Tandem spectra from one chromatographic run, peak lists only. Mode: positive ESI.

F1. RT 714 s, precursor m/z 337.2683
- Big peaks [over 30%]: 337.270
- Mid-size peaks [10 to 30%]: 314.954,293.900,273.897,256.247,255.900,199.063,184.075,163.112,123.119

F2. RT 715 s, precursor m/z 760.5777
- Big peaks [over 30%]: 760.579,184.072
- Mid-size peaks [10 to 30%]: 758.627,758.554,431.722,369.347,336.156,325.223,185.994,125.029

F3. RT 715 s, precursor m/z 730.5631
- Big peaks [over 30%]: 589.556,184.072
- Mid-size peaks [10 to 30%]: 730.573,590.557,544.504,538.719,493.830,376.317,291.208,135.004

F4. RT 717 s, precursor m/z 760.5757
- Big peaks [over 30%]: 760.584,184.072
- Mid-size peaks [10 to 30%]: 679.943,640.233,601.015,578.536,542.509,366.278,320.941,95.086

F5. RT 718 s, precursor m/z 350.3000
- Big peaks [over 30%]: 350.303
- Small peaks [up to 10%]: 348.272,309.219,293.153,292.939,264.937,216.917,201.869,191.184,184.072

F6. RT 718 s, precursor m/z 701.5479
- Big peaks [over 30%]: 185.074,184.071
- Mid-size peaks [10 to 30%]: 644.414,563.540,436.274,376.311,375.222,364.114,337.277,135.006

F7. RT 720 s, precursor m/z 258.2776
- Big peaks [over 30%]: 258.275,193.088
- Mid-size peaks [10 to 30%]: 226.878,198.953,137.137

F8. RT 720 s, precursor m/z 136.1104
- Big peaks [over 30%]: 136.111,121.089
- Mid-size peaks [10 to 30%]: 106.063
- Small peaks [up to 10%]: 134.097,122.092,120.078,119.069,107.068,105.055

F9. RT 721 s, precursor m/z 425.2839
- Big peaks [over 30%]: 425.289
- Mid-size peaks [10 to 30%]: 384.153,354.154,312.891,295.195,205.873,135.080,127.016,95.088
- Small peaks [up to 10%]: 358.937

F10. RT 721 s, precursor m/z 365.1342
- Big peaks [over 30%]: 365.135
- Mid-size peaks [10 to 30%]: 363.294,287.264,282.856,282.200,279.898,179.188,133.103,116.057,107.082

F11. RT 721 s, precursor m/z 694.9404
- Big peaks [over 30%]: 694.950,692.567,691.560,585.797,314.284,311.253,285.253,200.949,184.074,139.137

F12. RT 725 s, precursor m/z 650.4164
- Big peaks [over 30%]: 650.420
- Mid-size peaks [10 to 30%]: 448.307,133.084
- Small peaks [up to 10%]: 647.438,627.147,574.246,421.237,405.919,257.211,204.084

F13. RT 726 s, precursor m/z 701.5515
- Big peaks [over 30%]: 563.539,184.073
- Mid-size peaks [10 to 30%]: 644.009,564.541,461.803,317.190,313.289,305.699,270.974,124.998

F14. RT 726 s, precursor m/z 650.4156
- Big peaks [over 30%]: 650.419
- Mid-size peaks [10 to 30%]: 648.475,647.426,595.009,321.682,117.095
- Small peaks [up to 10%]: 633.417,447.894,250.188,189.058

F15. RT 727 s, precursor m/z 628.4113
- Big peaks [over 30%]: 628.405
- Mid-size peaks [10 to 30%]: 173.076
- Small peaks [up to 10%]: 435.800,326.149,293.920,286.307,265.158,177.116,155.097,134.998

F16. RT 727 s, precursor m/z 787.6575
- Big peaks [over 30%]: 184.073
- Mid-size peaks [10 to 30%]: 785.674,784.247,676.998,637.280,549.466,282.297,226.950,160.961,104.107

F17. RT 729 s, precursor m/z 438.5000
- Big peaks [over 30%]: 438.504
- Mid-size peaks [10 to 30%]: 436.225,421.221,187.112
- Small peaks [up to 10%]: 395.881,370.266,300.926,239.191,229.892,151.059

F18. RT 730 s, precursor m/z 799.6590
- Big peaks [over 30%]: 184.074
- Mid-size peaks [10 to 30%]: 799.659,262.065,226.948
- Small peaks [up to 10%]: 628.329,530.552,494.596,385.270,309.980,185.076

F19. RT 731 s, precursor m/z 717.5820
- Big peaks [over 30%]: 717.592,184.073
- Mid-size peaks [10 to 30%]: 715.567,715.442,577.550,573.471,520.601,439.790,308.298,185.075

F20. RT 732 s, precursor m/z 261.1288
- Big peaks [over 30%]: 261.132
- Small peaks [up to 10%]: 259.205,259.084,240.142,235.053,222.184,203.143,166.988,107.966,101.091

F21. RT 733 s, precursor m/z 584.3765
- Big peaks [over 30%]: 584.379
- Mid-size peaks [10 to 30%]: 300.289,282.278
- Small peaks [up to 10%]: 564.531,554.324,543.706,355.278,313.310,275.950,167.091

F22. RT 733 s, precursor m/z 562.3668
- Big peaks [over 30%]: 562.366
- Mid-size peaks [10 to 30%]: 517.377,475.856,447.128,309.192,256.264,177.109,175.130,140.146,136.042

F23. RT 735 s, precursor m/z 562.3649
- Big peaks [over 30%]: 562.369
- Mid-size peaks [10 to 30%]: 560.423,559.423
- Small peaks [up to 10%]: 559.863,432.239,350.355,306.880,257.283,158.890,135.004

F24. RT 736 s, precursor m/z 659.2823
- Big peaks [over 30%]: 659.286
- Small peaks [up to 10%]: 657.071,617.163,616.170,557.157,509.701,264.282,264.262,195.001,173.129

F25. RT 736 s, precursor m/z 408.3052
- Big peaks [over 30%]: 266.172,250.178,221.174
- Mid-size peaks [10 to 30%]: 406.292,362.304,251.180,236.161,222.179,178.121,136.075

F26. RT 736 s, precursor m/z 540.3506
- Big peaks [over 30%]: 540.355
- Mid-size peaks [10 to 30%]: 537.578,257.273,256.266,200.946,177.047,135.001
- Small peaks [up to 10%]: 538.367,343.316,133.087

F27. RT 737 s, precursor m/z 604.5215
- Big peaks [over 30%]: 604.526
- Mid-size peaks [10 to 30%]: 601.386,540.361,520.832,404.921,374.937,228.226,221.923,216.112,210.904

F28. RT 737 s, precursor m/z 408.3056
- Big peaks [over 30%]: 250.178,221.174
- Mid-size peaks [10 to 30%]: 406.292,362.303,266.173,251.180,236.162,222.177
- Small peaks [up to 10%]: 164.104,150.086

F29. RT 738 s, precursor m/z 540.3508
- Big peaks [over 30%]: 540.354
- Mid-size peaks [10 to 30%]: 311.299,256.263
- Small peaks [up to 10%]: 538.594,537.616,442.071,284.297,265.183,200.957,133.084

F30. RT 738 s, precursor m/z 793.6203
- Big peaks [over 30%]: 409.320,408.307,266.173,250.178,184.074
- Mid-size peaks [10 to 30%]: 791.635,659.264,410.309,362.296,221.176

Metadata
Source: Fusobacterium nucleatum
Acquired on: maXis
Preparation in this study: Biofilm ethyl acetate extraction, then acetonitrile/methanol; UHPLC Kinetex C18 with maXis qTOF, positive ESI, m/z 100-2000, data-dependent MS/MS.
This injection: material: biofilm extract
Title: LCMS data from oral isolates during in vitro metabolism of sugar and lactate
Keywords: oral bacteria
